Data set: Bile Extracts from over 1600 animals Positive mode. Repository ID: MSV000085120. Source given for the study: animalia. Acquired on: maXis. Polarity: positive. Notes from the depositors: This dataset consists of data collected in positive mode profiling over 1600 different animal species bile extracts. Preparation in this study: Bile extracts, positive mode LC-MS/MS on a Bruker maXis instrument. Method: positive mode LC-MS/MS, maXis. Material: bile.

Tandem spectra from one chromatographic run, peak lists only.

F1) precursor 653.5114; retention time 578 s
{653.5043, 999}, {651.4957, 814}, {347.2552, 421}, {371.2531, 310}, {333.2777, 292}, {369.2404, 234}, {331.2604, 228}, {587.4991, 193}, {321.2357, 172}, {650.5381, 153}, {650.5057, 143}, {343.2225, 136}, {349.2689, 126}, {319.2173, 124}, {345.2305, 121}, {372.2550, 111}, {377.2573, 97}, {349.2240, 93}, {348.2623, 86}, {283.1145, 86}, {332.2581, 85}, {173.1167, 83}, {346.2751, 80}, {370.2408, 74}, {367.2324, 74}, {588.4990, 69}, {365.2551, 68}, {277.2129, 66}

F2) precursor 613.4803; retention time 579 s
{331.2231, 999}, {613.4791, 704}, {335.2551, 331}, {333.2364, 243}, {332.2264, 170}, {345.2355, 111}, {321.2415, 82}, {319.2189, 71}, {611.4741, 59}, {333.1897, 58}, {334.2445, 57}, {611.4410, 45}, {305.2034, 44}, {320.2271, 44}, {327.2250, 43}, {209.1129, 41}, {346.2386, 40}, {347.2502, 38}, {330.2130, 34}, {327.1860, 33}, {133.1010, 31}, {361.2783, 31}, {330.2387, 29}, {329.2064, 29}, {303.2281, 27}, {305.2358, 26}, {328.2161, 26}, {355.2225, 25}

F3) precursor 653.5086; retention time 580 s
{653.5087, 999}, {651.5022, 742}, {347.2540, 441}, {371.2548, 386}, {333.2701, 210}, {369.2367, 209}, {331.2548, 197}, {587.4887, 173}, {319.2259, 146}, {321.2321, 143}, {343.2173, 131}, {345.2407, 121}, {588.5016, 118}, {650.5359, 107}, {348.2600, 107}, {375.2460, 99}, {650.4802, 84}, {349.2679, 80}, {370.2416, 79}, {376.2967, 77}, {332.2591, 70}, {329.2456, 64}, {346.2777, 62}, {223.1328, 60}, {377.2736, 58}, {334.2835, 56}, {173.1122, 56}, {650.4294, 55}

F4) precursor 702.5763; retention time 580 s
{702.5780, 999}, {184.0724, 618}, {699.5178, 127}, {700.5236, 105}, {700.5588, 91}, {417.2935, 51}, {392.2724, 47}, {377.2685, 45}, {418.2999, 44}, {223.1345, 40}, {633.4911, 39}, {631.5175, 35}, {419.2954, 31}, {378.2746, 29}, {420.2882, 27}, {700.4064, 27}, {347.2522, 26}, {633.5252, 25}, {349.2020, 25}, {656.5451, 24}, {185.0740, 24}, {175.1527, 23}, {634.5131, 23}, {391.2928, 23}, {421.2949, 23}, {332.2495, 22}, {633.4214, 22}, {422.3058, 21}

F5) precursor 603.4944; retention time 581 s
{603.4940, 999}, {347.2545, 524}, {601.4760, 350}, {345.2388, 286}, {319.2275, 216}, {323.1953, 208}, {318.2415, 150}, {336.2506, 148}, {348.2538, 130}, {327.2203, 98}, {346.2415, 86}, {321.2378, 69}, {325.2116, 51}, {337.2570, 49}, {320.2208, 36}, {324.1971, 34}, {600.5099, 31}, {347.1682, 28}, {329.2401, 28}, {321.1830, 25}, {600.4699, 25}, {272.2003, 23}, {349.2613, 21}, {317.2170, 21}, {301.2149, 19}, {328.2333, 18}, {349.2143, 14}, {338.2608, 14}

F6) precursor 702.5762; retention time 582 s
{702.5781, 999}, {184.0731, 654}, {700.5324, 119}, {699.5569, 94}, {699.5161, 83}, {417.2833, 50}, {633.4875, 48}, {377.2680, 48}, {185.0773, 43}, {419.2609, 41}, {349.2135, 34}, {393.2657, 32}, {421.2996, 31}, {422.3002, 31}, {419.3093, 29}, {347.2608, 29}, {237.1146, 28}, {418.3286, 28}, {417.3198, 27}, {349.2528, 25}, {418.2752, 25}, {421.2630, 25}, {657.5418, 25}, {392.2789, 25}, {656.5226, 24}, {327.2193, 24}, {223.1341, 24}, {184.0159, 23}

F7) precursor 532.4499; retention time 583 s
{532.4481, 999}, {516.4097, 48}, {280.2638, 28}, {241.1710, 17}, {280.2387, 16}, {265.1775, 16}, {530.3998, 16}, {253.0809, 16}, {530.4478, 16}, {499.3767, 13}, {253.1989, 13}, {376.3062, 12}, {517.4623, 12}, {281.2769, 12}, {171.1226, 11}, {368.2302, 11}, {529.5014, 11}, {500.3679, 11}

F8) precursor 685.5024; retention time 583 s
{617.5082, 999}, {291.1543, 681}, {618.5140, 415}, {305.1715, 342}, {683.5270, 194}, {335.2487, 149}, {619.5135, 83}, {403.2802, 83}, {405.2815, 71}, {377.2629, 66}, {615.4912, 65}, {402.2659, 63}, {401.2530, 61}, {292.1529, 57}, {306.1746, 56}, {235.1293, 51}, {683.4446, 45}, {682.5409, 43}, {376.2842, 41}, {347.2578, 36}, {378.2706, 33}, {618.4095, 33}, {319.1898, 32}, {404.2766, 32}, {407.2511, 30}, {209.1092, 26}, {400.2392, 26}, {223.1271, 26}

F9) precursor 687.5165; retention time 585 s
{291.1546, 999}, {617.5082, 403}, {305.1698, 382}, {685.5327, 226}, {618.5091, 197}, {292.1595, 173}, {403.2789, 118}, {684.5180, 63}, {376.2757, 61}, {235.1287, 60}, {306.1748, 56}, {619.5162, 54}, {377.2671, 52}, {249.1431, 51}, {319.1851, 50}, {404.2811, 47}, {405.2937, 44}, {335.2481, 41}, {293.1592, 40}, {247.1658, 32}, {333.2023, 32}, {265.1431, 30}, {347.2480, 29}, {365.2574, 29}, {345.2393, 27}, {223.1295, 27}, {303.1910, 25}, {402.2929, 23}

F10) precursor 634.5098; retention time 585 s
{377.2632, 999}, {631.5090, 474}, {634.5106, 379}, {223.1279, 361}, {378.2656, 270}, {209.1158, 243}, {632.5141, 236}, {349.2353, 224}, {348.2584, 125}, {345.2420, 93}, {323.2373, 85}, {355.2324, 79}, {277.1732, 79}, {347.2587, 74}, {352.2362, 72}, {322.2436, 71}, {379.2624, 69}, {350.2397, 65}, {350.2173, 62}, {224.1283, 55}, {334.2261, 54}, {630.4990, 46}, {330.2473, 44}, {266.1409, 43}, {315.2335, 42}, {334.2965, 40}, {321.2275, 39}, {327.2138, 37}

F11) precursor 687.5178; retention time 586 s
{291.1549, 999}, {305.1694, 463}, {617.5102, 429}, {376.2802, 330}, {685.5334, 294}, {618.5144, 179}, {403.2737, 166}, {292.1557, 154}, {377.2806, 123}, {235.1312, 111}, {319.1862, 104}, {684.5271, 102}, {249.1454, 72}, {306.1779, 63}, {233.1490, 58}, {619.5121, 53}, {404.2892, 51}, {293.1624, 49}, {345.2413, 47}, {405.2849, 43}, {335.2480, 42}, {303.1909, 42}, {378.2841, 41}, {402.2789, 38}, {365.2617, 36}, {247.1628, 36}, {277.1731, 33}, {263.1586, 32}

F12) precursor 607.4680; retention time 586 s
{325.2106, 999}, {327.2244, 871}, {239.0914, 739}, {605.4525, 739}, {605.4965, 719}, {607.4608, 611}, {355.0652, 443}, {323.1934, 426}, {604.4951, 299}, {299.0641, 289}, {329.2421, 252}, {328.2323, 241}, {326.2193, 232}, {167.0520, 200}, {285.0061, 194}, {348.2517, 160}, {349.2670, 150}, {303.2261, 150}, {356.0694, 148}, {418.9970, 127}, {301.2104, 116}, {109.1030, 106}, {347.2530, 105}, {239.0443, 95}, {605.3596, 87}, {303.0231, 83}, {279.2155, 82}, {264.2641, 81}

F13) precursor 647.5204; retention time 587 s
{391.2778, 999}, {291.1909, 366}, {647.5175, 340}, {223.1294, 316}, {392.2822, 217}, {645.5030, 78}, {292.1938, 55}, {363.2478, 39}, {393.2829, 35}, {224.1345, 32}, {377.2592, 15}, {644.5219, 14}, {347.2545, 12}, {364.2496, 11}, {362.2748, 11}

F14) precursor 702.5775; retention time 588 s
{702.5789, 999}, {184.0732, 287}, {699.5400, 78}, {700.5588, 67}, {700.5098, 49}, {419.3056, 29}, {419.2783, 23}, {656.5432, 22}, {417.2919, 22}, {391.2856, 21}, {420.3004, 20}, {319.2216, 19}, {632.5093, 19}, {421.2906, 18}, {363.2450, 18}, {185.0794, 18}, {416.2877, 16}, {418.3009, 16}, {631.5190, 16}, {416.3268, 14}, {392.2841, 14}, {349.2762, 13}, {347.2539, 13}, {390.2990, 12}, {657.5543, 12}, {631.4813, 12}, {700.6881, 12}, {184.0243, 11}

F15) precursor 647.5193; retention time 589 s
{391.2789, 999}, {223.1291, 791}, {647.5187, 371}, {392.2820, 233}, {291.1912, 201}, {224.1332, 99}, {645.5044, 68}, {363.2486, 53}, {292.1961, 49}, {393.2873, 33}, {377.2610, 28}, {644.5364, 19}, {347.2518, 16}, {279.2243, 13}, {277.1763, 13}, {362.2484, 13}, {361.2350, 12}, {224.0942, 12}, {345.2350, 12}, {364.2425, 11}, {392.1862, 11}

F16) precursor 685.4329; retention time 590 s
{685.4336, 999}

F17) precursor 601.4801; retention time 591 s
{318.2412, 999}, {345.2370, 335}, {601.4786, 271}, {319.2462, 242}, {336.2521, 211}, {347.2497, 108}, {272.2003, 71}, {337.2518, 57}, {290.2124, 49}, {346.2417, 45}, {349.2722, 45}, {320.2468, 37}, {599.4612, 29}, {317.2110, 17}, {223.1284, 14}, {584.5079, 14}, {323.1886, 13}, {598.4832, 12}, {292.2293, 11}

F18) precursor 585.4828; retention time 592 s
{303.2271, 999}, {305.2449, 284}, {304.2307, 280}, {308.2899, 109}, {306.2751, 94}, {301.2128, 78}, {326.2196, 68}, {583.4629, 66}, {318.2342, 64}, {325.2063, 52}, {332.2761, 34}, {245.2270, 31}, {333.2308, 29}, {302.2134, 28}, {278.2102, 28}, {304.1898, 28}, {219.0641, 26}, {305.1817, 25}, {319.2429, 24}, {583.3967, 24}, {332.1649, 22}, {582.4775, 22}, {307.2305, 20}, {322.2398, 20}, {149.0654, 20}, {277.2148, 17}, {327.2354, 17}, {221.1670, 17}

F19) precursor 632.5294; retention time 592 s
{632.5280, 999}, {349.2691, 730}, {629.5069, 434}, {347.2518, 354}, {630.5138, 326}, {350.2693, 141}, {348.2511, 106}, {346.2416, 62}, {345.2383, 60}, {329.2429, 56}, {321.2375, 37}, {351.2762, 26}, {334.2321, 23}, {327.2310, 22}, {377.2652, 21}, {322.2432, 21}, {267.1193, 21}, {348.2050, 19}, {323.2547, 16}, {331.2585, 15}, {629.3463, 13}, {325.2217, 13}, {353.2473, 13}

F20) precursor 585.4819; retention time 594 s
{303.2264, 999}, {304.2299, 223}, {305.2422, 175}, {583.4828, 59}, {302.2469, 51}, {306.2755, 41}, {302.2156, 40}, {318.2432, 39}, {306.2477, 36}, {245.2255, 29}, {329.2511, 24}, {303.1389, 21}, {301.2138, 21}, {583.4314, 18}, {326.2099, 18}, {107.0864, 17}, {308.2798, 17}, {161.1317, 16}, {137.0987, 16}, {330.2710, 14}, {298.1768, 14}, {307.2633, 14}, {346.2621, 14}, {109.0908, 14}, {332.2549, 14}, {300.2581, 13}, {175.1439, 13}, {333.2464, 12}

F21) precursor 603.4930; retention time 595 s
{603.4929, 999}, {347.2525, 819}, {348.2574, 184}, {349.2654, 165}, {318.2398, 137}, {325.2116, 88}, {345.2337, 87}, {601.4764, 86}, {346.2700, 79}, {327.2259, 70}, {319.2425, 51}, {336.2532, 45}, {350.2688, 27}, {323.1998, 13}, {321.2165, 9}, {321.2347, 9}, {600.4750, 9}

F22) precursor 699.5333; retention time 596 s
{631.5205, 999}, {699.5424, 550}, {632.5279, 433}, {417.2957, 381}, {390.2943, 379}, {391.2831, 356}, {317.2088, 270}, {629.4937, 263}, {184.0733, 215}, {419.3121, 199}, {418.2950, 177}, {697.5419, 171}, {223.1239, 154}, {349.2683, 141}, {347.2578, 139}, {392.2901, 128}, {633.5326, 111}, {404.3094, 105}, {416.3083, 98}, {415.2767, 97}, {630.5020, 89}, {630.4812, 83}, {420.3061, 79}, {696.5342, 74}, {318.2104, 73}, {350.2707, 71}, {391.2462, 68}, {631.4182, 63}

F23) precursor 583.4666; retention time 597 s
{303.2260, 999}, {329.2410, 744}, {302.2435, 242}, {330.2462, 235}, {325.2098, 209}, {301.2101, 191}, {304.2272, 172}, {305.2388, 96}, {583.4709, 64}, {326.2151, 55}, {581.4597, 50}, {277.2068, 37}, {297.1732, 36}, {331.2484, 31}, {123.1133, 22}, {109.0991, 21}, {306.2443, 21}, {329.1498, 21}, {95.0839, 20}, {137.1350, 20}, {147.1119, 19}, {331.2106, 18}, {263.2256, 18}, {177.1353, 18}, {307.2650, 18}, {137.0944, 17}, {219.2093, 17}, {111.0805, 17}

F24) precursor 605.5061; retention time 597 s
{605.5051, 999}, {603.4915, 811}, {347.2530, 624}, {325.2085, 459}, {327.2243, 395}, {349.2686, 328}, {348.2545, 119}, {346.2698, 89}, {350.2719, 86}, {328.2230, 63}, {319.2196, 63}, {326.2056, 37}, {321.2408, 31}, {602.4784, 21}, {323.1934, 21}, {333.2333, 21}, {351.2787, 15}, {320.2287, 15}, {329.2313, 13}, {279.2299, 11}, {334.2344, 10}, {345.2235, 9}, {223.1269, 8}

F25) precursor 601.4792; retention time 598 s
{347.2513, 999}, {318.2397, 380}, {346.2702, 267}, {601.4825, 239}, {348.2541, 178}, {319.2190, 172}, {349.2704, 171}, {345.2360, 162}, {336.2508, 80}, {333.2303, 33}, {599.4574, 30}, {290.2086, 26}, {316.2282, 26}, {347.1482, 23}, {320.2278, 21}, {318.1616, 21}, {599.5579, 21}, {272.1970, 18}, {598.5134, 17}, {322.3018, 15}, {345.1719, 15}, {235.0925, 14}, {346.1545, 13}, {173.1368, 12}, {337.2584, 11}, {347.1100, 11}, {308.2207, 11}, {107.0831, 10}

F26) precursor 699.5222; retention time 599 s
{417.2958, 999}, {631.5228, 882}, {632.5247, 435}, {390.2963, 400}, {249.1425, 374}, {418.2973, 271}, {317.2007, 264}, {419.3038, 263}, {391.2909, 254}, {349.2674, 229}, {184.0713, 183}, {629.5131, 166}, {392.2958, 157}, {223.1333, 150}, {633.5306, 142}, {697.5417, 142}, {347.2492, 128}, {391.2581, 110}, {697.4789, 104}, {420.3080, 102}, {696.5217, 87}, {251.1581, 82}, {416.2990, 78}, {630.4982, 77}, {415.2791, 77}, {209.1109, 70}, {319.1914, 67}, {327.2292, 61}

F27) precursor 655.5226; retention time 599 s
{655.5176, 999}, {347.2526, 858}, {376.2905, 734}, {653.5068, 609}, {375.2816, 377}, {319.2204, 354}, {373.2656, 321}, {371.2478, 303}, {588.5046, 243}, {349.2584, 238}, {374.2952, 229}, {331.2546, 209}, {377.2659, 205}, {345.2357, 171}, {321.2341, 168}, {348.2560, 168}, {589.5290, 157}, {372.2719, 121}, {343.2247, 108}, {329.2385, 92}, {652.4917, 86}, {320.2215, 82}, {346.2739, 78}, {351.2391, 74}, {652.5377, 72}, {350.2757, 63}, {361.2690, 62}, {223.1354, 58}

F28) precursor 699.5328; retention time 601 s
{417.2953, 999}, {631.5289, 909}, {390.2958, 489}, {632.5250, 417}, {249.1451, 387}, {349.2730, 322}, {391.2827, 318}, {418.2968, 276}, {419.3155, 265}, {317.2013, 252}, {697.5380, 241}, {184.0712, 222}, {347.2549, 202}, {392.2784, 193}, {629.5037, 188}, {209.1118, 179}, {633.5317, 135}, {415.2803, 120}, {327.2198, 117}, {419.2784, 109}, {277.1767, 108}, {630.5086, 107}, {420.3174, 103}, {223.1230, 98}, {696.5167, 94}, {416.2905, 89}, {235.1267, 86}, {696.5735, 86}

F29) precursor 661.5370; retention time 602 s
{377.2653, 999}, {661.5405, 670}, {391.2826, 561}, {376.2947, 380}, {223.1317, 347}, {277.1768, 321}, {659.5173, 275}, {378.2689, 233}, {658.5461, 220}, {392.2857, 137}, {291.1891, 124}, {405.2931, 120}, {379.2654, 85}, {351.2321, 71}, {375.2488, 69}, {331.2622, 64}, {376.2458, 60}, {406.2917, 56}, {658.4823, 49}, {278.1769, 47}, {263.1683, 40}, {347.2466, 37}, {224.1346, 36}, {209.1121, 34}, {237.1415, 33}, {391.1986, 31}, {659.3857, 31}, {351.1849, 30}

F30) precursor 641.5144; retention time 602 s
{641.5065, 999}, {359.2482, 437}, {333.2310, 362}, {335.2459, 294}, {301.2151, 242}, {327.2153, 226}, {325.2122, 220}, {331.2618, 208}, {639.4865, 206}, {334.2454, 185}, {360.2832, 155}, {233.0742, 153}, {389.2730, 147}, {357.2431, 145}, {361.2766, 145}, {360.2485, 135}, {361.2542, 125}, {345.2404, 123}, {331.2168, 109}, {187.1513, 108}, {388.3153, 107}, {638.5359, 105}, {362.2822, 104}, {358.2743, 103}, {325.1815, 102}, {302.2246, 88}, {358.2468, 80}, {363.2954, 74}

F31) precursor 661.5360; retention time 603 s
{377.2647, 999}, {661.5374, 531}, {277.1750, 302}, {223.1297, 299}, {378.2663, 227}, {391.2793, 219}, {659.5325, 131}, {658.5400, 100}, {376.2951, 65}, {278.1789, 60}, {392.2881, 54}, {351.2343, 44}, {291.1951, 43}, {379.2736, 38}, {405.2929, 33}, {347.2596, 31}, {375.2615, 29}, {379.2471, 23}, {376.2572, 21}, {224.1192, 21}, {345.2468, 21}, {209.1175, 20}, {263.1591, 20}, {331.2538, 19}, {378.2023, 19}, {325.2035, 16}, {363.2507, 16}, {393.2876, 15}

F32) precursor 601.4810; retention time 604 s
{347.2546, 999}, {233.0753, 589}, {318.2410, 534}, {601.4794, 470}, {346.2723, 228}, {348.2539, 197}, {319.2263, 195}, {235.0930, 150}, {336.2477, 119}, {598.5120, 102}, {346.2347, 101}, {345.2449, 97}, {320.2152, 92}, {599.4777, 82}, {233.0374, 73}, {316.2441, 72}, {135.1152, 70}, {234.0822, 66}, {234.0573, 65}, {349.2653, 62}, {191.0685, 58}, {344.2499, 56}, {598.4711, 56}, {272.2065, 45}, {317.2099, 44}, {333.2372, 40}, {161.1393, 40}, {221.1002, 39}

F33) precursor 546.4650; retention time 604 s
{546.4648, 999}, {264.2652, 115}, {544.4597, 91}, {303.2343, 55}, {317.2449, 45}, {252.2682, 42}, {516.3451, 37}, {319.2631, 35}, {211.0952, 34}, {262.1861, 33}, {516.4086, 33}, {261.1790, 32}, {418.4119, 32}, {509.4689, 31}

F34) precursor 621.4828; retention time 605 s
{619.5236, 999}, {339.2249, 441}, {335.2467, 166}, {540.0072, 158}, {618.5101, 137}, {349.2704, 111}, {327.2211, 93}, {340.2253, 82}, {255.1113, 75}, {336.2605, 75}, {477.9955, 66}, {253.1085, 65}, {264.2641, 55}, {558.0104, 53}, {317.2447, 48}, {539.9446, 45}, {348.2484, 43}, {341.2326, 42}, {343.2205, 40}, {347.2545, 40}, {290.9332, 39}, {173.1245, 35}, {333.9527, 34}, {619.3607, 34}, {334.2361, 33}, {269.9371, 32}, {455.9942, 31}, {351.2587, 31}

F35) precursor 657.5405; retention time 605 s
{377.2646, 999}, {657.5422, 506}, {223.1292, 408}, {655.5231, 333}, {347.2547, 241}, {277.1740, 193}, {375.2885, 155}, {376.2965, 153}, {391.2797, 145}, {373.2644, 140}, {588.5306, 135}, {209.1136, 110}, {345.2405, 92}, {654.5013, 73}, {319.2182, 58}, {371.2481, 57}, {348.2606, 56}, {378.2666, 51}, {349.2729, 48}, {349.2355, 43}, {589.5289, 41}, {405.2981, 38}, {372.2935, 34}, {405.2794, 34}, {321.2476, 31}, {351.2275, 30}, {291.1979, 29}, {292.2272, 29}

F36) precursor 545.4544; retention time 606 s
{289.2081, 999}, {264.2654, 917}, {317.1779, 467}, {543.4785, 424}, {282.2835, 404}, {317.2423, 355}, {542.5369, 348}, {542.4413, 270}, {262.1775, 250}, {253.2750, 246}, {543.5369, 246}, {290.1925, 240}, {303.2356, 240}, {543.4004, 237}, {284.2838, 223}

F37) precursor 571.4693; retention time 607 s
{317.2430, 999}, {289.2135, 433}, {571.4656, 262}, {318.2455, 240}, {290.2104, 140}, {303.2287, 135}, {277.2137, 122}, {569.4656, 99}, {305.2480, 71}, {161.1345, 63}, {568.5815, 55}, {304.2144, 54}, {569.5612, 50}, {179.1785, 49}, {329.2540, 49}, {568.4654, 48}, {311.2939, 43}, {206.1301, 41}, {291.1632, 36}, {291.2175, 34}, {284.2912, 34}, {221.1748, 31}, {260.2346, 31}, {166.1756, 29}, {336.2538, 29}, {319.2594, 29}, {278.2048, 28}, {218.1929, 27}

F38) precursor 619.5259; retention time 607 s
{619.5270, 999}, {617.5126, 285}, {335.2536, 263}, {339.2263, 147}, {347.2540, 96}, {616.5129, 70}, {540.0104, 62}, {349.2694, 54}, {336.2565, 49}, {616.4762, 46}, {361.2706, 36}, {333.2320, 30}, {327.2073, 26}, {334.2373, 26}, {332.2240, 26}, {477.9815, 26}, {348.2485, 26}, {327.2333, 23}, {331.2231, 21}, {325.2122, 20}, {475.9989, 18}, {588.4924, 17}, {253.1123, 16}, {264.2606, 15}, {340.2442, 15}, {600.5173, 15}, {363.2968, 14}, {363.2436, 14}

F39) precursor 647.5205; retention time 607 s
{645.5261, 999}, {391.2836, 943}, {647.5235, 852}, {264.2668, 724}, {644.5330, 357}, {363.2813, 228}, {223.1304, 214}, {277.1775, 213}, {392.2889, 186}, {279.1196, 155}, {361.2699, 139}, {265.2710, 127}, {237.1415, 118}, {325.2029, 112}, {282.2845, 103}, {365.2538, 102}, {365.2351, 100}, {643.5387, 100}, {364.2980, 96}, {210.1132, 91}, {361.2412, 90}, {349.2688, 79}, {327.2213, 78}, {645.4150, 74}, {362.2738, 70}, {291.1955, 69}, {332.2227, 67}, {301.2152, 66}

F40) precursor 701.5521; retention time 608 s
{632.5590, 999}, {633.5604, 472}, {184.0733, 460}, {631.5200, 335}, {699.5521, 320}, {417.2960, 234}, {392.3065, 226}, {419.3095, 145}, {423.3227, 129}, {634.5809, 122}, {391.2811, 111}, {630.5209, 109}, {421.3021, 102}, {699.4533, 102}, {418.2994, 84}, {209.1169, 79}, {347.2566, 73}, {390.3044, 71}, {393.3112, 69}, {698.5471, 68}, {420.3225, 59}, {317.2126, 58}, {391.2479, 56}, {698.5885, 55}, {406.3124, 54}, {392.2528, 54}, {389.2380, 52}, {416.3005, 50}

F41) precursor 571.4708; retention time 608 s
{289.2109, 999}, {317.2444, 984}, {318.2518, 312}, {571.4676, 290}, {290.2167, 255}, {303.2213, 165}, {289.1628, 147}, {277.2178, 134}, {305.2419, 116}, {329.2473, 92}, {284.2998, 71}, {304.2425, 66}, {318.2049, 63}, {568.5883, 60}, {291.2218, 58}, {569.5765, 56}, {550.5572, 48}, {95.0883, 48}, {569.4929, 47}, {111.0785, 37}, {319.2586, 34}, {137.1327, 31}, {287.2178, 30}, {217.1903, 29}, {568.4989, 29}, {278.1806, 29}, {284.2631, 28}, {97.1025, 28}

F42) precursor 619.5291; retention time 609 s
{619.5286, 999}, {617.5052, 302}, {335.2562, 269}, {347.2572, 139}, {339.2263, 126}, {333.2421, 103}, {349.2717, 73}, {540.0018, 73}, {336.2578, 61}, {616.5037, 54}, {325.2125, 42}, {348.2569, 41}, {331.2250, 38}, {361.2739, 35}, {332.2261, 34}, {339.1795, 34}, {341.2381, 30}, {539.9393, 29}, {340.2301, 28}, {339.1587, 22}, {477.9890, 22}, {475.9926, 21}, {327.2198, 21}, {363.2679, 20}, {334.2432, 19}, {617.3227, 19}, {558.0142, 19}, {349.2234, 18}

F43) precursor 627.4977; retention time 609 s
{347.2549, 999}, {345.2408, 465}, {346.2735, 346}, {627.4964, 268}, {348.2561, 91}, {349.2697, 88}, {625.5322, 48}, {343.2259, 46}, {364.2801, 42}, {624.5048, 42}, {624.5359, 40}, {375.2830, 39}, {344.2544, 33}, {346.1972, 33}, {625.4830, 30}, {318.2462, 30}, {321.2508, 27}, {625.4567, 23}, {373.2707, 22}, {311.2804, 21}, {345.1577, 20}, {374.2795, 20}, {319.2056, 19}, {365.2905, 17}, {329.2430, 16}, {335.2549, 16}, {331.2670, 15}, {341.2166, 15}

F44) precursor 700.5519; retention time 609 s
{632.5590, 999}, {633.5611, 425}, {184.0733, 352}, {392.3134, 263}, {417.2923, 247}, {631.5306, 224}, {697.5271, 139}, {634.5541, 112}, {419.3072, 109}, {347.2564, 108}, {207.1033, 93}, {698.5532, 93}, {632.4426, 82}, {393.3165, 73}, {630.5187, 70}, {418.3023, 69}, {634.5096, 69}, {405.3111, 68}, {391.2856, 63}, {406.3233, 55}, {697.5981, 53}, {348.2643, 52}, {317.2153, 51}, {416.3092, 50}, {421.3265, 49}, {327.2293, 48}, {416.2789, 45}, {629.4956, 45}

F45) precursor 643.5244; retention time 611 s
{643.5312, 999}, {361.2736, 504}, {347.2578, 427}, {360.2881, 371}, {641.5057, 288}, {359.2520, 278}, {345.2417, 158}, {363.2803, 157}, {333.2414, 129}, {391.2731, 118}, {334.2434, 115}, {331.2201, 100}, {349.2787, 99}, {332.2437, 96}, {360.2471, 87}, {641.4213, 86}, {374.3055, 85}, {348.2513, 78}, {223.1322, 76}, {364.2846, 74}, {362.2644, 73}, {301.2238, 70}, {327.2264, 67}, {388.3296, 65}, {335.2580, 55}, {279.1277, 52}, {329.2338, 52}, {335.2250, 52}

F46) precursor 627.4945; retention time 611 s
{347.2574, 999}, {346.2720, 604}, {345.2391, 442}, {627.4968, 321}, {348.2565, 83}, {321.2382, 77}, {343.2234, 77}, {364.2858, 60}, {318.2434, 55}, {625.4891, 55}, {319.2165, 53}, {624.5369, 46}, {349.2618, 45}, {624.4812, 39}, {375.2719, 38}, {322.2415, 30}, {300.2007, 28}, {344.2554, 28}, {347.1566, 25}, {370.2982, 25}, {311.2952, 24}, {624.4183, 24}, {373.2556, 24}, {362.2542, 21}, {369.2349, 21}, {365.2768, 21}, {341.2487, 20}, {371.2603, 19}

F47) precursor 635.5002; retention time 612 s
{331.2592, 999}, {327.2261, 616}, {632.5421, 530}, {633.5447, 362}, {635.5008, 264}, {329.2432, 217}, {348.2565, 173}, {332.2654, 155}, {328.2290, 132}, {267.1197, 106}, {347.2517, 89}, {330.2504, 83}, {355.2434, 75}, {349.2605, 73}, {327.1762, 65}, {267.0953, 64}, {632.4012, 50}, {377.2493, 49}, {350.2773, 46}, {349.2147, 46}, {353.2086, 44}, {631.5058, 39}, {266.1420, 32}, {95.0858, 32}, {268.1251, 32}, {262.2139, 30}, {109.1012, 30}, {377.2124, 30}

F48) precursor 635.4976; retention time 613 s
{331.2595, 999}, {632.5353, 967}, {327.2290, 911}, {633.5549, 611}, {633.5243, 434}, {329.2427, 325}, {267.1227, 306}, {332.2622, 266}, {348.2590, 212}, {347.2528, 207}, {330.2523, 204}, {328.2077, 204}, {328.2361, 195}, {355.2422, 159}, {262.2508, 120}, {353.2442, 115}, {356.2642, 112}, {632.4391, 92}, {265.2067, 88}, {350.2632, 86}, {97.1024, 81}, {331.1844, 80}, {268.1234, 80}, {351.2299, 79}, {377.2727, 76}, {151.1473, 72}, {267.0921, 71}, {269.1320, 67}

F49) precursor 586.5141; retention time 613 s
{586.5136, 999}, {301.2141, 89}, {305.2424, 65}, {303.2159, 48}, {327.2153, 47}, {304.2280, 45}, {304.2493, 43}, {329.2496, 40}, {282.2799, 36}, {328.2260, 35}, {302.2219, 28}, {305.2090, 27}, {584.4615, 27}, {308.2885, 25}, {583.4494, 24}, {307.2073, 20}, {556.4510, 20}, {330.2631, 18}, {285.2170, 17}, {584.4174, 15}, {283.1868, 15}, {322.2401, 14}, {283.2727, 14}, {306.2392, 13}, {584.5063, 13}, {111.1127, 13}, {191.1492, 11}, {267.1300, 11}

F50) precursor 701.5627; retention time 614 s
{419.3117, 999}, {701.5596, 673}, {251.1622, 367}, {319.2225, 306}, {420.3138, 289}, {184.0725, 262}, {632.5560, 174}, {699.5541, 143}, {392.3139, 114}, {421.3069, 93}, {633.5497, 84}, {631.5287, 75}, {417.2994, 71}, {320.2262, 68}, {416.3153, 51}, {305.2470, 40}, {423.3294, 39}, {415.2825, 35}, {321.2205, 34}, {252.1620, 34}, {698.5198, 33}, {405.3199, 33}, {347.2496, 32}, {634.5628, 32}, {185.0769, 26}, {391.2714, 26}, {363.2516, 26}, {406.3121, 25}

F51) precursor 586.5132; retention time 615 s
{586.5136, 999}, {282.2758, 61}, {303.2300, 50}, {308.2934, 49}, {327.2230, 32}, {305.2461, 27}, {329.2359, 22}, {330.2761, 20}, {304.2545, 19}, {301.2122, 18}, {302.2230, 15}, {304.2167, 15}, {584.4955, 13}, {285.2206, 11}, {583.4705, 8}, {300.2401, 8}, {332.2668, 8}, {584.3464, 8}, {331.2758, 8}, {556.4562, 8}, {282.2328, 7}, {283.2739, 7}, {263.2334, 7}, {326.2954, 7}, {259.2237, 7}, {330.2396, 7}, {328.2429, 6}, {332.2416, 6}
